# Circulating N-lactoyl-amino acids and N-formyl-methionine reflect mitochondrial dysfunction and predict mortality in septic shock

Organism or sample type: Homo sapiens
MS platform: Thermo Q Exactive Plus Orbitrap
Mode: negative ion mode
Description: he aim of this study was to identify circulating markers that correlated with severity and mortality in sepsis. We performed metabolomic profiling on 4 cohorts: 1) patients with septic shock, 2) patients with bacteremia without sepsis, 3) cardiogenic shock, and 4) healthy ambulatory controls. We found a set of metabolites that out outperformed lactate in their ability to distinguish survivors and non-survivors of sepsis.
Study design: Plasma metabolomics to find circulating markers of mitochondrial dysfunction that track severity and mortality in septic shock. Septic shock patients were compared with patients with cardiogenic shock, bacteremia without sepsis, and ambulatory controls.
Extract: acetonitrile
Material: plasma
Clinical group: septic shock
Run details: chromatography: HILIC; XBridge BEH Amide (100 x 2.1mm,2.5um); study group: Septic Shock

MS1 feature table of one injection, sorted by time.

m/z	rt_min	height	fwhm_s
81.035	5.18	4.3e5	10
121.039	5.18	4.1e5	12
102.046	5.18	4.1e5	12
94.039	5.18	3.8e5	12
156.027	5.18	3.8e5	13
126.028	5.18	3.2e5	9
431.161	5.18	3.1e5	6
117.033	5.18	3.0e5	12
147.030	5.18	2.9e5	15
412.039	5.18	2.9e5	7
370.156	5.18	2.8e5	10
120.057	5.18	2.6e5	14
152.056	5.18	2.5e5	12
125.053	5.18	2.3e5	8
278.118	5.18	2.1e5	13
204.051	5.18	2.0e5	13
552.192	5.18	1.9e5	13
207.051	5.18	1.8e5	8
111.009	5.18	1.8e5	12
121.033	5.18	1.8e5	12
86.052	5.18	1.8e5	10
381.102	5.18	1.7e5	5
86.001	5.18	1.6e5	10
387.122	5.18	1.4e5	5
321.113	5.20	8.7e5	8
117.019	5.20	8.6e5	10
409.695	5.20	7.4e5	6
324.073	5.20	7.2e5	5
319.663	5.20	6.4e5	6
547.169	5.20	4.5e5	15
412.705	5.20	3.3e5	3
127.001	5.20	3.3e5	16
181.029	5.20	2.9e5	5
171.041	5.20	2.6e5	5
282.084	5.20	2.5e5	12
169.070	5.20	2.4e5	12
313.068	5.20	2.3e5	6
559.209	5.20	2.2e5	15
133.014	5.20	1.9e5	20
191.056	5.20	1.6e5	13
253.057	5.22	5.2e5	15
215.068	5.22	4.6e5	5
282.120	5.22	3.7e5	5
252.074	5.22	3.6e5	6
162.041	5.22	2.9e5	7
130.051	5.22	2.8e5	19
259.077	5.22	2.8e5	14
128.005	5.22	2.0e5	13
109.041	5.22	1.7e5	32
327.101	5.22	1.5e5	16
490.172	5.24	3.3e5	5
217.108	5.24	2.7e5	5
125.036	5.24	1.8e5	5
135.083	5.24	1.8e5	11
271.006	5.26	6.7e5	5
238.047	5.26	6.6e5	5
189.003	5.26	5.5e5	7
256.094	5.26	4.3e5	4
158.082	5.26	3.8e5	5
203.104	5.26	3.0e5	7
283.264	5.26	1.1e5	14
157.051	5.26	9.0e4	11
285.135	5.26	6.3e4	7
96.021	5.28	9.0e5	5
624.339	5.28	7.9e5	5
245.043	5.28	7.2e5	5
278.981	5.28	6.0e5	6
256.991	5.28	5.8e5	6
183.029	5.28	5.6e5	6
284.145	5.28	5.4e5	5
172.025	5.28	4.7e5	5
181.001	5.28	3.4e5	5
112.999	5.28	2.7e5	6
195.051	5.28	2.5e5	22
345.069	5.28	2.2e5	5
87.020	5.28	2.2e5	6
168.981	5.28	2.2e5	6
117.929	5.28	2.1e5	16
225.088	5.28	1.8e5	8
96.970	5.28	1.2e5	7
84.951	5.28	1.1e5	7
199.969	5.28	1.0e5	5
111.031	5.28	9.2e4	8
171.103	5.28	8.9e4	8
143.108	5.28	8.7e4	11
140.072	5.28	8.6e4	6
156.012	5.28	7.9e4	13
152.047	5.28	7.6e4	8
132.020	5.28	6.5e4	27
266.946	5.30	7.7e5	5
547.042	5.30	7.6e5	5
200.986	5.30	5.4e5	5
187.098	5.30	3.6e5	5
343.995	5.30	2.5e5	5
285.002	5.30	2.2e5	5
96.960	5.30	1.8e5	8
191.020	5.30	1.7e5	9
97.005	5.30	1.3e5	5
106.059	5.30	1.3e5	12
199.007	5.30	1.2e5	14
